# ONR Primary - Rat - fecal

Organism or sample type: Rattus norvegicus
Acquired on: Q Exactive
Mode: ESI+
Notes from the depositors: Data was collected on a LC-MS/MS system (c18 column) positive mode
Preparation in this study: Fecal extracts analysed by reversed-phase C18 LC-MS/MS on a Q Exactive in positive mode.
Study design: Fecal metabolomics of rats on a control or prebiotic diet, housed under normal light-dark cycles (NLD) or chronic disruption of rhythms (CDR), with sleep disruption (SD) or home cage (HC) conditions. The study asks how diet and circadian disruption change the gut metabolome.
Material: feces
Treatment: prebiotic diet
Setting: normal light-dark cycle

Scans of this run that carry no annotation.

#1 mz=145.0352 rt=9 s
* 122.0193:100%
* 84.9598:73%
* 121.9661:45%
* 102.9703:10%
* 97.0076:7%
* 62.9295:7%
* 126.9555:4%
* 103.9558:3%
* 120.9810:3%
* 86.9557:2%

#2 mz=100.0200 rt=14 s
* 82.0140:100%
* 58.9983:68%
* 77.0086:48%
* 58.9538:11%
* 95.0190:8%
* 56.9653:7%
* 83.0146:7%
* 59.9990:4%
* 78.0094:3%

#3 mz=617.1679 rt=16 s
* 617.1671:100%
* 293.0543:55%
* 311.0649:46%
* 185.0132:19%
* 309.0508:18%
* 201.0082:13%
* 203.0224:8%
* 291.0404:7%
* 383.0879:6%
* 170.9973:6%

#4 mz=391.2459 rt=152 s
* 391.2490:100%
* 86.0966:13%
* 104.0528:13%
* 252.2690:9%
* 314.0708:8%
* 98.9767:7%
* 81.0167:7%
* 55.9997:5%

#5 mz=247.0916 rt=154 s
* 247.0919:100%
* 122.0969:17%
* 70.0656:14%
* 124.0874:10%
* 229.0822:10%
* 86.0968:10%
* 120.0814:9%
* 159.0400:9%
* 72.0425:7%
* 72.0813:7%

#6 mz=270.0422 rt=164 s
* 247.0264:100%
* 229.0148:19%
* 195.1171:8%
* 157.0542:6%
* 59.0538:5%
* 63.8929:4%

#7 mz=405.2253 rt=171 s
* 405.2269:100%
* 387.2167:10%
* 86.0966:2%
* 287.3025:2%
* 283.9410:2%
* 103.0294:2%
* 328.2866:2%
* 70.0661:2%
* 96.0120:2%

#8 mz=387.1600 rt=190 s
* 180.1022:100%
* 166.0864:12%
* 305.1867:11%
* 262.0739:4%
* 208.0965:4%
* 181.1058:3%
* 290.1104:3%
* 86.0966:3%
* 323.3694:2%
* 348.1950:2%

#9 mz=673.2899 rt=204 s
* 344.1735:100%
* 343.1652:40%
* 345.1769:14%
* 673.2932:11%
* 469.2568:4%
* 271.1457:4%
* 164.0707:4%
* 548.2004:3%
* 576.6294:3%
* 579.1527:3%

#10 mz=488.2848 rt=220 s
* 196.1081:100%
* 178.0976:26%
* 488.2916:20%
* 110.0713:9%
* 184.1078:8%
* 197.1118:5%
* 180.1016:3%

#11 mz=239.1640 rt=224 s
* 193.1589:100%
* 221.1538:90%
* 239.1611:66%
* 97.0648:36%
* 113.0596:31%
* 125.0598:30%
* 127.1119:20%
* 95.0855:18%
* 161.1327:16%
* 109.1015:15%

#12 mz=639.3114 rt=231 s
* 345.1552:100%
* 224.0660:85%
* 212.0659:62%
* 389.1445:43%
* 514.2286:35%
* 470.2399:15%
* 346.1570:13%
* 515.2326:8%
* 639.3143:8%
* 225.0705:6%

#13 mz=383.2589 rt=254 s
* 383.2610:100%
* 171.1171:78%
* 147.1169:76%
* 301.2155:72%
* 255.2108:63%
* 159.1172:59%
* 266.2120:58%
* 365.2477:56%
* 173.1325:53%
* 121.1014:47%

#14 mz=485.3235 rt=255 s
* 485.3219:100%
* 180.1022:17%
* 467.2750:8%
* 194.0820:5%
* 168.1014:4%
* 91.9127:3%
* 139.0755:2%
* 284.3399:2%
* 161.0526:2%
* 419.7829:2%

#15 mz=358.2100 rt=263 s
* 261.1485:100%
* 243.1381:77%
* 341.1421:30%
* 227.0739:22%
* 358.2072:12%
* 99.0441:10%
* 262.1520:10%
* 244.1418:8%
* 215.1436:7%
* 199.1118:6%

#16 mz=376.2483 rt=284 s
* 376.2516:100%
* 312.2323:65%
* 253.1947:64%
* 230.1535:56%
* 330.2428:47%
* 358.2392:46%
* 171.1177:38%
* 299.2023:14%
* 340.2292:12%
* 288.2329:11%

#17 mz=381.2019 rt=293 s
* 381.2006:100%
* 109.1012:6%
* 185.1325:5%
* 95.0857:4%
* 81.0700:4%
* 105.0701:3%
* 173.1324:3%
* 311.1284:3%
* 352.1164:3%
* 265.2492:3%

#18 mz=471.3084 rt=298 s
* 471.3050:100%
* 109.1016:14%
* 431.2750:12%
* 107.0857:12%
* 147.1176:10%
* 135.1171:8%
* 95.0854:8%
* 453.2994:8%
* 165.0926:7%
* 121.1017:7%

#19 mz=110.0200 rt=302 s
* 87.0042:100%
* 77.9990:13%
* 67.0546:11%
* 96.0094:8%
* 88.0043:4%
* 81.0703:4%
* 97.0096:4%
* 72.9375:3%

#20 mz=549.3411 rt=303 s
* 180.1020:100%
* 257.1651:31%
* 134.0965:23%
* 181.1062:6%
* 258.1710:3%

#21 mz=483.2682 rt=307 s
* 90.9767:100%
* 437.2639:52%
* 75.0266:39%
* 428.3011:14%
* 92.0528:12%
* 429.3036:12%
* 337.2541:8%
* 438.2672:8%
* 174.0952:7%
* 209.1327:6%

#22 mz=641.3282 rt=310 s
* 224.0661:100%
* 337.1500:63%
* 212.0661:37%
* 315.1677:19%
* 349.1502:9%
* 338.1534:6%
* 225.0700:5%
* 641.3260:2%

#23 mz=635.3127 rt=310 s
* 349.1439:100%
* 367.1544:26%
* 224.0598:21%
* 331.1353:19%
* 510.2280:13%
* 343.1409:10%
* 350.1471:9%
* 456.2193:9%
* 385.1425:8%
* 242.0698:7%

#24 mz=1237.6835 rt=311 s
* 224.0661:100%
* 315.1677:90%
* 337.1501:71%
* 202.0840:63%
* 212.0663:24%
* 327.1674:14%
* 148.0737:13%
* 349.1490:10%
* 641.3314:7%
* 619.3488:3%

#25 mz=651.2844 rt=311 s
* 365.1169:100%
* 180.1022:46%
* 347.1056:23%
* 359.1070:10%
* 351.2874:7%
* 200.1217:6%
* 447.4436:6%
* 104.9790:5%
* 77.0502:5%
* 59.0566:5%

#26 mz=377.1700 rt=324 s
* 377.1709:100%
* 333.1808:10%
* 340.2745:7%
* 81.0702:5%
* 112.9537:5%
* 155.1194:4%

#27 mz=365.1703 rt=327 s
* 365.1711:100%
* 275.1999:13%
* 299.1991:8%
* 95.0859:8%
* 319.2108:8%
* 147.1169:8%
* 81.0703:6%
* 159.1175:6%
* 145.1008:6%
* 253.1944:6%

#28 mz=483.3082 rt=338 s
* 483.3040:100%
* 91.9120:10%
* 203.0896:7%
* 207.7639:6%
* 109.1022:5%
* 106.1280:5%

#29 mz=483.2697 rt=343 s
* 437.2635:100%
* 299.2593:17%
* 438.2686:13%
* 171.1184:10%
* 104.8706:9%
* 137.1583:9%

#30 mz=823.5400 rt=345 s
* 449.2585:100%
* 431.2477:71%
* 413.2371:55%
* 450.2608:17%
* 467.2701:13%
* 432.2507:7%
* 774.1229:3%
* 575.1581:3%
* 462.4060:3%
* 569.5856:3%

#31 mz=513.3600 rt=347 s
* 513.3572:100%
* 449.2568:17%
* 431.2458:9%
* 345.2402:7%
* 368.6604:6%
* 307.1709:5%
* 257.1646:4%
* 268.2601:4%
* 63.9472:4%

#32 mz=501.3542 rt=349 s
* 501.3555:100%
* 459.3463:17%
* 121.9404:4%
* 308.8338:4%

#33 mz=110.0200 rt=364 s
* 87.0042:100%
* 77.9989:12%
* 96.0093:9%
* 67.0547:8%
* 88.0044:6%
* 86.0067:3%
* 97.0098:3%
* 72.9376:3%

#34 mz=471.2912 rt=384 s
* 471.2875:100%
* 400.3944:6%
* 91.9105:6%

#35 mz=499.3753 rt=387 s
* 499.3813:100%
* 347.2562:15%
* 90.9768:7%
* 329.2441:7%
* 226.9526:5%
* 363.1960:4%
* 277.1345:4%
* 123.0530:4%
* 82.9432:4%
* 64.0599:3%

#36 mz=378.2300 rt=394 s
* 337.2051:100%
* 355.2169:48%
* 319.1949:37%
* 243.0899:18%
* 180.0727:11%
* 261.1026:9%
* 179.0704:8%
* 320.7556:8%
* 58.0501:6%

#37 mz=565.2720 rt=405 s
* 429.2975:100%
* 158.9642:59%
* 430.2997:15%
* 64.9778:12%
* 90.9766:4%
* 546.4963:3%
* 496.4455:3%
* 67.9772:3%
* 91.9123:3%
* 55.9252:2%

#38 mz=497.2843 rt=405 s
* 90.9768:100%
* 429.2980:81%
* 433.2616:27%
* 345.2406:15%
* 430.3019:12%
* 451.2748:12%
* 91.9127:4%
* 186.0390:3%
* 116.1392:3%
* 357.0563:3%

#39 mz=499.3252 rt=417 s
* 317.6590:100%
* 187.1129:92%
* 150.9014:90%
* 401.2475:87%
* 252.7219:86%
* 167.8364:76%

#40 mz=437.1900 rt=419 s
* 414.1730:100%
* 337.1829:57%
* 307.1145:39%
* 355.1949:23%
* 396.1635:21%
* 415.1760:18%
* 325.1251:12%
* 305.0987:7%
* 335.1671:5%
* 271.0847:5%

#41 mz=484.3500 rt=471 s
* 484.3519:100%
* 321.2768:52%
* 322.2798:6%
* 163.9858:2%
* 64.9777:1%

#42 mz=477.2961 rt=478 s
* 477.2931:100%
* 341.2428:13%
* 123.1170:9%
* 424.0190:8%
* 341.6960:7%
* 322.3211:6%
* 105.9396:6%
* 130.0941:6%
* 248.8150:6%
* 278.8632:6%

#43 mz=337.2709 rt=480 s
* 337.2713:100%
* 64.9778:29%
* 200.9525:3%
* 276.8728:2%
* 135.1180:2%
* 54.0270:2%

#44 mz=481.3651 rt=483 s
* 481.3658:100%
* 329.2447:16%
* 191.1038:5%
* 313.2495:4%
* 358.7954:3%
* 441.1648:2%
* 80.9482:2%
* 280.9686:2%
* 98.9079:2%
* 98.9295:2%

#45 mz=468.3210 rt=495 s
* 468.3217:100%
* 319.2601:15%
* 172.0497:10%
* 173.0584:3%
* 213.0887:3%
* 255.9585:3%
* 91.9144:2%
* 64.0372:2%
* 83.9518:2%

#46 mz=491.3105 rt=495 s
* 491.3119:100%
* 341.2426:24%
* 90.9769:12%
* 171.1805:3%
* 141.0731:3%
* 342.2447:3%

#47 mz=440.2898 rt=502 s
* 291.2294:100%
* 90.9768:35%
* 172.0499:22%
* 158.0345:18%
* 312.0419:11%
* 152.9990:10%
* 425.1593:9%
* 153.9948:9%

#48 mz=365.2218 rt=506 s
* 265.0973:100%
* 365.2217:66%
* 251.0802:45%
* 266.1014:38%
* 253.0971:33%
* 252.0892:21%
* 184.8888:9%
* 254.1520:5%
* 64.9783:5%
* 65.9364:5%

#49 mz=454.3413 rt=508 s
* 454.3420:100%
* 172.0496:15%
* 305.2804:9%
* 213.0876:4%
* 132.9832:1%

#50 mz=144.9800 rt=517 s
* 121.9662:100%
* 62.9295:18%
* 103.9556:12%
* 144.9823:6%

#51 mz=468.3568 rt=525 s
* 468.3574:100%
* 186.0652:13%
* 305.2809:9%
* 173.1372:1%
* 134.9335:1%
* 239.8840:1%
* 274.2963:1%
* 144.8439:1%
* 84.1121:1%
* 56.9631:1%

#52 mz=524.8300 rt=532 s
* 184.8891:100%
* 252.8767:68%
* 320.8639:42%
* 224.2446:7%
* 267.9106:7%
* 240.7943:7%
* 201.9196:6%
* 52.0018:5%
* 63.0527:5%

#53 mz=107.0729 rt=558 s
* 107.0730:100%
* 92.0500:6%
* 68.0120:5%
* 65.0188:5%
* 80.0344:5%

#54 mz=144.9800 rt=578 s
* 121.9662:100%
* 62.9295:20%
* 103.9556:12%
* 144.9822:6%

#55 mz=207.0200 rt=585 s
* 115.9642:100%
* 133.9747:32%
* 184.0015:12%
* 165.9914:9%
* 116.9722:5%
* 156.9910:5%

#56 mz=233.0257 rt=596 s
* 104.0082:100%
* 87.9770:50%
* 105.0039:13%
* 147.0144:12%
* 95.9939:7%

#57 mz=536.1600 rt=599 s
* 299.0613:100%
* 167.0555:47%
* 91.0574:26%
* 149.0449:21%
* 263.9579:14%
* 344.9774:13%
* 300.0617:12%
* 73.0471:12%
* 195.9705:12%
* 281.0506:11%

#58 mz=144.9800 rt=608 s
* 121.9662:100%
* 62.9295:18%
* 103.9556:13%
* 144.9822:7%

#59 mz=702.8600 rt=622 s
* 226.9518:100%
* 158.9642:77%
* 90.9766:68%
* 362.9262:8%
* 467.8831:7%
* 524.7432:6%
* 616.7204:5%
* 350.6805:5%
* 93.9622:5%
* 202.9077:5%

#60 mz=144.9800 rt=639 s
* 121.9662:100%
* 62.9295:17%
* 103.9556:12%
* 144.9823:6%
